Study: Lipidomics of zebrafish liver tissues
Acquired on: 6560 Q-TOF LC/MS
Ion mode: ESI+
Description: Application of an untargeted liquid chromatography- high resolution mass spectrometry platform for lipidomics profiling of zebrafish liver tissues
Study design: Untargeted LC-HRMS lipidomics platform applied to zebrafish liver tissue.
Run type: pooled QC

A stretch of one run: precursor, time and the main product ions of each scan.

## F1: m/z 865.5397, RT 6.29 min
strong (>30%): 780.5516
medium (5-30%): 109.1011 148.9848 184.0741 312.0978 355.0692 433.0778 508.3254 592.3394 597.4865 598.4935 721.4725 747.4813 748.4901 781.5602 807.5718 808.4757 808.5835

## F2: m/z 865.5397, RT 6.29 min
strong (>30%): 780.5494 865.5295
medium (5-30%): 357.0682 359.0451 372.1015 582.1063 597.4875 728.1646 742.5272 781.5421 783.5646 806.3879 806.5588 807.5792
weak (<5%): 519.1371 808.6204 843.4448 855.5635

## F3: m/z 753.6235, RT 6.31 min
strong (>30%): 184.0740 753.6137
weak (<5%): 185.0763

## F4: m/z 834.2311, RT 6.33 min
strong (>30%): 184.0729 371.1005 429.0878 445.1208
medium (5-30%): 223.0634 281.0515 297.0801 355.0689 372.1011 446.1204
weak (<5%): 60.0806 185.0764 266.9966 341.0204 356.0652 430.0916 503.1082 519.1367

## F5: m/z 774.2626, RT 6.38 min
strong (>30%): 184.0728 355.0708 371.1031 445.1192
medium (5-30%): 60.0815 86.0980 223.0636 281.0491 297.0850 298.0787 341.0161 372.1025 385.2702 429.0928 430.0829 519.1387 716.5200 774.2623

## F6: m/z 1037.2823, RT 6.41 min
strong (>30%): 221.0839 281.0500 355.0701 429.0894
medium (5-30%): 147.0624 191.0009 207.0319 295.0994 341.0134 342.0150 369.1228 475.2553 503.1101 504.1017 577.1219 775.5909 808.5742 856.5880

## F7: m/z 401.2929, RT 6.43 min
strong (>30%): 401.2870
medium (5-30%): 212.2069 283.2631

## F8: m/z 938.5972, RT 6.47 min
strong (>30%): 856.5820
medium (5-30%): 86.0958 102.0591 237.0786 355.0725 797.5110 857.5849 938.5891
weak (<5%): 146.9799 446.1201 637.0814 724.4836 757.5558 854.5689

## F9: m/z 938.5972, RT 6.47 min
strong (>30%): 856.5824 938.5848
medium (5-30%): 369.1238 371.0990 429.0880 445.1203 783.5638 785.5734 857.5850
weak (<5%): 184.0783 281.0478 341.0121 372.1042 579.1018 637.1038 641.2076 733.0515 856.3262

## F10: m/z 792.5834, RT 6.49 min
strong (>30%): 651.5355
medium (5-30%): 652.5397

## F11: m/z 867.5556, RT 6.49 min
strong (>30%): 782.5656
medium (5-30%): 723.4929 783.5668 785.5750 817.5457 867.5493
weak (<5%): 299.0066 372.0854 695.5370 784.5725 856.5793

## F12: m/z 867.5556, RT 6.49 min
strong (>30%): 782.5661 867.5446
weak (<5%): 97.0999 783.5688 785.5809 808.5910 809.5811 818.1776 858.5966

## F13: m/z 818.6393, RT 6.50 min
strong (>30%): 184.0730 677.5522 760.5844
medium (5-30%): 95.0860 678.5577 723.4922 761.5941 782.5644 797.5099
weak (<5%): 146.9805 201.1666 478.3535 673.5180

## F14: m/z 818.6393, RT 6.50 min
strong (>30%): 760.5848
medium (5-30%): 184.0728 677.5524 678.5491 761.5872 782.5672
weak (<5%): 354.2816 723.4882 797.5125

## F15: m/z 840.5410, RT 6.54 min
strong (>30%): 840.5426
medium (5-30%): 86.0949 127.0546 723.4943 782.5746 824.5352 837.5186
weak (<5%): 340.1006 783.1931

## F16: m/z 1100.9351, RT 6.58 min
strong (>30%): 537.3939 586.5164
medium (5-30%): 538.3951
weak (<5%): 587.5183

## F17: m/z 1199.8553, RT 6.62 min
strong (>30%): 537.3956
medium (5-30%): 538.4000 685.4356

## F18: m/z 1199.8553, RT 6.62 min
strong (>30%): 537.3949
medium (5-30%): 538.4003 685.4321

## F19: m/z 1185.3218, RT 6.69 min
strong (>30%): 221.0833 281.0503 295.1024 341.0177 355.0705 429.0896 503.1081
medium (5-30%): 73.0454 147.0667 148.0666 207.0335 369.1289 415.0381 425.1151 430.0934 481.4052 504.1058 577.1272

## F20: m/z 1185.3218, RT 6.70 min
strong (>30%): 221.0853 281.0520 355.0704 429.0901 503.1070
medium (5-30%): 95.0496 222.0848 341.0219 369.1201 415.0332 430.0847 577.1291
weak (<5%): 147.0666 265.0187 296.1003 326.9641 371.1020 504.1084

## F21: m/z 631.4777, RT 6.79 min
strong (>30%): 631.4686
medium (5-30%): 100.1109 147.0759 615.4434
weak (<5%): 93.0703 399.2415 523.2401

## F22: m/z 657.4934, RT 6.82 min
strong (>30%): 64.9774 267.0313 371.1024 459.2773 639.6071
medium (5-30%): 313.2767 341.2119 383.2429 641.4889

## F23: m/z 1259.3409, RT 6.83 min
strong (>30%): 221.0840 281.0500 355.0696 429.0898
medium (5-30%): 147.0644 207.0324 222.0850 282.0516 295.1039 341.0155 369.1233 370.1174 415.0353 443.1338 503.1074 504.0972 577.1146
weak (<5%): 430.0820

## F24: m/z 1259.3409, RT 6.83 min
strong (>30%): 221.0841 281.0514 355.0720 429.0878 503.1085
medium (5-30%): 147.0656 207.0300 295.1005 369.1207 504.1059 651.1381
weak (<5%): 266.9908 430.0832 577.1216 807.6417 950.5645 1021.2339 1048.6411

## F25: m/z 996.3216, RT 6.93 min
strong (>30%): 281.0513 341.0140 355.0689 371.1021 429.0883 445.1203
medium (5-30%): 223.0586 342.0177 356.0686 503.1057
weak (<5%): 73.0468 221.0848 430.0883 446.1308 853.6778 868.6088 919.4537

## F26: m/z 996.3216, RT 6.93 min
strong (>30%): 355.0712 371.0997 445.1196 996.3096
medium (5-30%): 73.0479 281.0502 297.0789 341.0142 429.0885 430.0856 446.1206 519.1329
weak (<5%): 372.1070 520.4209 817.1422

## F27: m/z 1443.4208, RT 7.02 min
strong (>30%): 281.0501 355.0697 371.1012 429.0884 430.0900 445.1201
medium (5-30%): 221.0838 222.0835 282.0509 295.1007 341.0180 356.0712 372.1019 446.1213 503.1064 504.1081 519.1381 577.1266

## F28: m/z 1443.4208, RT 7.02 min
strong (>30%): 281.0509 355.0695 371.1004 429.0877 430.0893 445.1191 503.1071
medium (5-30%): 73.0464 221.0846 295.1045 341.0180 356.0697 369.1198 372.1025 446.1202 504.1063 519.1373 577.1235

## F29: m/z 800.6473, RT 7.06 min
strong (>30%): 184.0731
medium (5-30%): 146.9130 221.0862 395.3431 518.3839 782.4544

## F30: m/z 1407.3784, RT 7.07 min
strong (>30%): 221.0827 281.0492 355.0712 429.0886
medium (5-30%): 147.0632 222.0853 295.1052 341.0128 369.1218 430.0894 503.1077 651.1487 835.6526
weak (<5%): 104.9919 415.0345 1045.7063
